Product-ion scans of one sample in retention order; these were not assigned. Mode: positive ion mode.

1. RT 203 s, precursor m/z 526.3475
S, above 50% of base peak	89.0637 / 184.0717 / 526.3433
M, 10-50%	133.0806 / 327.1824 / 327.1977 / 327.2180 / 341.2986

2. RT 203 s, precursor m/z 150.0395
S, above 50% of base peak	88.0191

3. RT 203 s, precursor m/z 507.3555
S, above 50% of base peak	184.0679
M, 10-50%	245.1353

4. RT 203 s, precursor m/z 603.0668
S, above 50% of base peak	95.0848 / 121.0981 / 265.2425
M, 10-50%	57.0651 / 81.0679 / 83.0832 / 97.0958 / 113.0918 / 135.1162 / 153.1312 / 247.2387 / 285.0403 / 337.0518 / 338.0561 / 339.2819 / 341.3064

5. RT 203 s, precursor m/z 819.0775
S, above 50% of base peak	444.0246 / 499.0458 / 552.0507 / 603.5183 / 603.5667 / 710.0573

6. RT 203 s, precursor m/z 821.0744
S, above 50% of base peak	446.0493 / 499.0489
M, 10-50%	448.0222 / 448.0489 / 499.0771 / 544.3912 / 713.0974 / 715.0462 / 741.6258

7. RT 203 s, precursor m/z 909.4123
S, above 50% of base peak	587.3852 / 607.0758 / 909.4068

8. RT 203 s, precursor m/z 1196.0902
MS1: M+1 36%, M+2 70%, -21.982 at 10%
S, above 50% of base peak	875.0691 / 876.0670
M, 10-50%	874.0219 / 874.0426 / 874.0842 / 874.1133 / 876.0171 / 876.0961 / 901.5672 / 929.0986 / 1022.2665

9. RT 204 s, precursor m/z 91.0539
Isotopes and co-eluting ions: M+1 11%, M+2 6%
S, above 50% of base peak	65.0412
M, 10-50%	62.0162 / 91.0561

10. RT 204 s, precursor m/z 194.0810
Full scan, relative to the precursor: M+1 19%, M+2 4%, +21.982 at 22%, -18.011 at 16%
S, above 50% of base peak	91.0521
M, 10-50%	76.0359
W, below 10%	65.0378

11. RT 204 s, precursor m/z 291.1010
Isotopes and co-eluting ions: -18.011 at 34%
S, above 50% of base peak	139.0171 / 156.0440 / 156.0563 / 200.0374
M, 10-50%	55.0161 / 71.0453 / 76.0200 / 84.0468 / 85.0118 / 86.9887 / 97.0102 / 98.0580 / 111.0200 / 111.0288 / 113.0039 / 114.0295 / 116.0188 / 121.1076 / 128.0488 / 128.0711 / 145.0322 / 184.0454 / 186.0679 / 188.0725

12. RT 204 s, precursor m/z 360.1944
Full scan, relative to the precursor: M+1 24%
S, above 50% of base peak	85.0248 / 182.1534 / 240.1430 / 257.1762 / 258.1462 / 268.1460
M, 10-50%	70.0691 / 97.0088 / 121.0937 / 145.0372 / 162.0193 / 184.1693 / 212.1686 / 223.1220 / 240.1299 / 251.1144 / 257.1537 / 287.1062 / 326.1392 / 360.1934

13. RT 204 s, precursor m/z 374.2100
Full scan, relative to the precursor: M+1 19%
S, above 50% of base peak	86.0932 / 179.0432 / 196.1747 / 237.1300
M, 10-50%	85.0287 / 97.0642 / 254.1452 / 271.1920

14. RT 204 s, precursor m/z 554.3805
S, above 50% of base peak	104.1041 / 554.3753
M, 10-50%	71.0358 / 126.0358 / 179.0357 / 179.0470 / 184.0663 / 230.0450 / 232.0442 / 283.0491 / 285.0290 / 286.0476 / 287.0348 / 289.0285 / 289.0500 / 338.0361 / 338.0619 / 340.0232 / 340.0388 / 342.0499 / 342.0681 / 391.0269 / 391.0630 / 395.0273 / 397.0772 / 446.0502 / 448.0349 / 499.0468

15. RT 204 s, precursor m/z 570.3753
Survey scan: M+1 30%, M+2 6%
S, above 50% of base peak	184.0721
M, 10-50%	570.3705
W, below 10%	86.0985 / 89.0559 / 133.0954 / 338.6952 / 371.2406

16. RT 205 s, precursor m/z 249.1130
S, above 50% of base peak	159.0920
M, 10-50%	118.0635 / 130.0603 / 132.0776 / 132.0889 / 133.0776 / 142.0606 / 146.0595 / 147.0598 / 148.0618 / 160.0968 / 161.0994 / 170.0546 / 172.0671 / 188.0763 / 190.0704
W, below 10%	117.0579 / 119.0642 / 120.0722 / 134.0878 / 143.0673 / 144.0759 / 144.0826 / 146.0850 / 161.0762 / 171.0566 / 183.0972 / 189.0720

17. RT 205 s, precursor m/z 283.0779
S, above 50% of base peak	45.0341 / 71.0359 / 122.0545 / 136.0559 / 137.0066 / 151.0919 / 151.1143 / 180.0677
M, 10-50%	96.0480 / 97.1003 / 106.0589 / 116.0129 / 122.0716 / 144.0423 / 237.0567

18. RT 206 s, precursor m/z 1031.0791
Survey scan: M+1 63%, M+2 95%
S, above 50% of base peak	711.0784
M, 10-50%	112.8980 / 712.0530 / 995.0865

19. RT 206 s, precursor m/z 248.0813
S, above 50% of base peak	147.0668 / 160.0970 / 189.0761
M, 10-50%	118.0667 / 119.0659 / 130.0588 / 131.0688 / 132.0826 / 133.0826 / 143.0692 / 145.0865 / 146.0614 / 159.0905 / 171.0641
W, below 10%	43.0147 / 61.0100 / 116.0583 / 117.0565 / 142.0641 / 144.0811 / 157.0834 / 161.0818 / 169.0813 / 170.0603 / 184.0914 / 185.0784 / 188.0727 / 202.1100

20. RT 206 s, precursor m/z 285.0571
S, above 50% of base peak	137.0592 / 211.0732
M, 10-50%	71.0300 / 73.0323 / 107.0860 / 136.0559 / 137.0707 / 165.0744 / 213.0499 / 239.0818

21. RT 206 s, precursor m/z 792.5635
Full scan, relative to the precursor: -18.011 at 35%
S, above 50% of base peak	607.5417
M, 10-50%	385.2716 / 445.0541 / 471.5546 / 556.5618 / 558.5759 / 560.5903 / 607.5764

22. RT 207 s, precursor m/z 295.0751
S, above 50% of base peak	137.0426
M, 10-50%	116.0158 / 138.0396 / 138.0545 / 144.0067 / 162.0157 / 192.0418

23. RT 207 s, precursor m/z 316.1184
S, above 50% of base peak	134.0650 / 270.1054
M, 10-50%	57.0695 / 201.0842 / 235.0701 / 253.0867 / 258.0784 / 316.1147

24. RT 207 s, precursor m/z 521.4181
S, above 50% of base peak	83.0859 / 95.0849 / 109.1020

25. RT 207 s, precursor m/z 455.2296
S, above 50% of base peak	183.1600 / 211.1382
M, 10-50%	183.1428 / 245.1864

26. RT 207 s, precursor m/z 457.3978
S, above 50% of base peak	137.0442 / 184.0816

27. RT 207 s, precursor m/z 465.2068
S, above 50% of base peak	147.0751

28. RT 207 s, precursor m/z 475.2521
S, above 50% of base peak	181.0343

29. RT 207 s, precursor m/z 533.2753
S, above 50% of base peak	95.0877 / 120.0799 / 321.1111 / 321.1262
M, 10-50%	184.0606 / 434.2256

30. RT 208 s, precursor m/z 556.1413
S, above 50% of base peak	104.1098 / 181.0286 / 287.0586 / 340.0439 / 448.0468
M, 10-50%	71.0334 / 105.0842 / 133.0921 / 177.1117 / 179.0394 / 179.0545 / 232.0421 / 234.0435 / 285.0384 / 287.0252 / 289.0404 / 342.0421 / 344.0201 / 344.0331 / 371.2325 / 393.0607 / 395.0329 / 395.0524 / 397.0407 / 397.0715 / 401.0943 / 446.0472 / 450.0627

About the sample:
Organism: Homo sapiens
MS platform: ABI Sciex 6600 TripleTOF
This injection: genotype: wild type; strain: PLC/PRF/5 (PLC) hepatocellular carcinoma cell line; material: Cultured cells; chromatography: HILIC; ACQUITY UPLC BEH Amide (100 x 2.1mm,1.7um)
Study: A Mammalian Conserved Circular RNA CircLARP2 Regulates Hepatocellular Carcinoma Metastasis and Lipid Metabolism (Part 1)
